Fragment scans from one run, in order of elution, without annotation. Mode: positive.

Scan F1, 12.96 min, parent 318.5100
50-100%: 301.1813. 15-50%: 97.1334 127.1554 157.0160 300.2202. 0-15%: 99.1372 101.1196 109.1176 115.1338 143.1558 165.1535 169.1569 177.2030 183.2019 203.0272 223.2809 254.2845 259.2015 260.0874 263.1312 283.1920 302.0605.

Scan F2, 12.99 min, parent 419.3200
50-100%: 127.0796 275.0709. 15-50%: 85.1023 141.1335 261.0766 289.0390 293.1156 401.2448. 0-15%: 99.0888 148.9962 166.9223 279.2314 292.1670 307.1748 358.4184 359.3296 360.3859 361.2956 363.2099 375.0310 383.2167 402.2361.

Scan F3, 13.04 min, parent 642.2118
50-100%: 355.0704. 15-50%: 237.0813 281.0539. 0-15%: 169.1440 197.2085 205.8349 299.0612 359.0256 499.2971 537.3398 602.4343.

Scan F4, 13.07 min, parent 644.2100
50-100%: 110.9967 133.0862 134.9003 254.0651 310.9721 349.8733 355.0674 357.0700 360.3737 439.4940 465.4415 563.3343. 15-50%: 135.9930 187.1333 584.4482 626.4293.

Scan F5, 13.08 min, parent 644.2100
50-100%: 595.0853. 15-50%: 371.0963 373.1768 609.1840 627.4955. 0-15%: 223.0850 225.0986 355.1232 357.1558 372.0599 446.2202 447.0957 459.3116 559.1091 579.1887 584.2940 586.2208 593.1753 598.3096 608.1889 625.6734 626.5149.

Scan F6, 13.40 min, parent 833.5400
50-100%: 280.9745 283.2273 298.9939 327.2901 689.4080. 15-50%: 265.1472 489.1572 533.2200 535.4721 551.2321 581.2049 625.2683. 0-15%: 340.9946 401.1398 419.1516 445.2053 463.2142 507.1656 563.1992 591.4286 607.2625 815.4344.

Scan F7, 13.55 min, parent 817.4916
50-100%: 282.9745. 15-50%: 535.5095 557.4865. 0-15%: 265.0663 547.2802 575.5682 799.4750 817.4829.

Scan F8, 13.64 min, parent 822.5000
50-100%: 586.3124 822.4882. 15-50%: 368.0831 604.3067 766.4702. 0-15%: 270.2686 325.1266 382.1387 386.0967 548.2365 588.3777 601.3971 737.7747 759.1955 762.6766 765.5323 778.8925 804.2781 805.4651.

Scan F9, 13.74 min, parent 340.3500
50-100%: 322.3378 323.3191 340.3522. 15-50%: 304.3425 305.3186. 0-15%: 97.1022 109.1101 111.1348 125.0897 142.1333 150.1341 164.1960 178.1668 184.1581 199.1547 207.2471 213.2698 241.2707 242.2106 255.2545 284.2739 303.3165.

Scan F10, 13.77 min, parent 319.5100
50-100%: 301.1638. 15-50%: 151.1668 219.2527 231.1736 259.2635 261.1781 262.9929 273.3028 277.1850 302.1810 303.2491. 0-15%: 123.0973 157.1425 158.1141 190.9826 193.1863 205.2064 223.1075 257.1736 275.1445 283.1786 291.3078.

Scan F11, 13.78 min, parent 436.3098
50-100%: 376.2895 436.3110. 15-50%: 394.3000. 0-15%: 98.9754.

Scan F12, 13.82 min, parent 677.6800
50-100%: 338.3529 339.3542 340.3556. 0-15%: 547.4005 592.3022 593.1602 617.2388 618.2875 619.5131 659.4495 660.3274 661.5863.

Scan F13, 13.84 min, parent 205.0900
50-100%: 149.0953. 15-50%: 135.1393 163.1766 177.2120. 0-15%: 122.8799 137.1758 145.1372 159.1364.

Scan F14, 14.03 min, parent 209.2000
50-100%: 191.0406. 15-50%: 139.0966 149.0457 152.1472 167.0672 182.2077 192.0165. 0-15%: 109.0663 111.0953 113.1303 121.1319 124.0447 133.1223 135.1163 147.0796 151.1037 153.1358 163.1370 165.1285 166.2034 177.2169 181.1323.

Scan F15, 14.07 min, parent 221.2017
50-100%: 203.1890. 15-50%: 161.1337 163.1496 175.1357 179.0979 193.1766 204.1897. 0-15%: 58.9677 111.1041 113.1167 114.1549 133.1507 137.1131 150.1718 151.1339 159.1081 161.9222 164.2049 177.0286 180.0709 191.2106 205.2298.

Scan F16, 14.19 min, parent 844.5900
50-100%: 626.1718 644.3542 759.0753 784.4789 786.2076 788.4091 821.7321. 15-50%: 369.0364 452.2751 563.9425 582.3777 609.1618 760.0608 760.7040 787.3464 789.1261 799.5848 808.4286 825.9374 826.6279 827.5031 836.3901.

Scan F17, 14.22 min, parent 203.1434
50-100%: 203.1403. 15-50%: 143.1741. 0-15%: 83.0858 95.1338 101.0903 111.1453 119.0793 121.1114 123.1209 135.0630 145.0508 157.1662 159.1251 160.1656 161.1715 161.9570 173.1643 174.1453 175.0760 188.2176.

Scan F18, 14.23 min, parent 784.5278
50-100%: 437.3199 767.5110. 15-50%: 220.1485 346.4193 436.3250 510.3015 565.2928 566.2435 626.3172 699.8788 710.5550 725.3573 728.5704 748.1664 766.3264. 0-15%: 219.0343 699.2733 702.1309 721.3359 726.3461 742.3646 769.5037.

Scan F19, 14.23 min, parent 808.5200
50-100%: 808.5161. 15-50%: 370.1749 371.1780. 0-15%: 152.0072 153.0113 219.1750 220.1783 221.1817 241.1570 242.1604 372.1803 588.3432 589.3456 590.3483.

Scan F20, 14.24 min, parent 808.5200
50-100%: 808.5307. 15-50%: 589.3921 590.3693. 0-15%: 241.1575 242.1739 370.2026 371.1750 372.1678 588.4173.

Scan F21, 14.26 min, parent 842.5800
50-100%: 404.1826 627.1491 824.3031. 15-50%: 271.3358 307.1274 450.2703 512.1684. 0-15%: 722.5148 823.2849.

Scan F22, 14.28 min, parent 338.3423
50-100%: 321.2900. 15-50%: 303.2967. 0-15%: 97.1074 109.0823 111.1115 135.1136 142.1847 149.1212 163.1442 170.2007 184.1546 198.1895 212.1814 226.2100 240.2103 254.1988 268.2785 282.3244.

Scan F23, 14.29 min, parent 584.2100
50-100%: 237.0800 239.0766. 15-50%: 238.0807. 0-15%: 311.0991 312.0999 313.0964.

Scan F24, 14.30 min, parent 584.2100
50-100%: 535.0551. 15-50%: 237.0442. 0-15%: 238.0742 239.0381 373.0768.

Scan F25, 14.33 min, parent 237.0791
50-100%: 104.0573 219.1439. 15-50%: 179.0410. 0-15%: 109.1193 123.1108 135.9513 151.1525 159.1531 160.1481 161.1626 165.1776 171.1946 172.1642 173.1274 177.2191 180.2188 191.2019 195.1392 201.2435 220.1322.

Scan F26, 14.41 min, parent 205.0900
50-100%: 149.0615. 15-50%: 177.1747 187.2010. 0-15%: 71.0353 109.0474 123.0832 145.1760 147.1268 159.0984 161.1302 164.0697 169.1970 173.0122 175.0283 191.0516.

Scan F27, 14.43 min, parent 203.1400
50-100%: 143.1228. 15-50%: 161.1139 185.1621. 0-15%: 142.1098 144.1213 145.1612 157.1471 162.0981 167.0325 175.2097.

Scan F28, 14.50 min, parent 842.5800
50-100%: 712.6212 757.1476 782.2736 784.3783 797.8470 807.3057 824.4281. 15-50%: 515.2139 522.1298 546.2164 589.0016 596.4167 675.9525 691.5671 730.5636 758.0005 780.1800 783.2137 785.2372 787.1700 799.3674 806.2221.

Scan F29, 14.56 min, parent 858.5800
50-100%: 773.1124 774.2141 858.5842. 15-50%: 709.2532 757.8350 777.2627 796.5214 798.2897 800.4435 814.1406 815.3464 816.5831 822.2670 840.2038 840.8683 841.5230. 0-15%: 549.7213 630.5032 639.9752 756.7253 799.4613 801.3380.

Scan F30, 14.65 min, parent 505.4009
50-100%: 487.2441 497.0328. 15-50%: 407.2749 445.1458 488.2182. 0-15%: 351.0762 375.2726 408.3221 417.2170 419.9805 421.1049 431.3570 443.1862 445.8446 447.1268 448.0750 459.3347 461.0006 462.0054 463.0496 469.3285 473.5232.

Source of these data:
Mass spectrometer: LTQ Velos ETD
Preparation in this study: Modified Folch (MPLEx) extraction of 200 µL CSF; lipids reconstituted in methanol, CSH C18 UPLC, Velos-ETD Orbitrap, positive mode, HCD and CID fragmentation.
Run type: pooled QC
Method: lipidomics LC-MS/MS positive mode
Data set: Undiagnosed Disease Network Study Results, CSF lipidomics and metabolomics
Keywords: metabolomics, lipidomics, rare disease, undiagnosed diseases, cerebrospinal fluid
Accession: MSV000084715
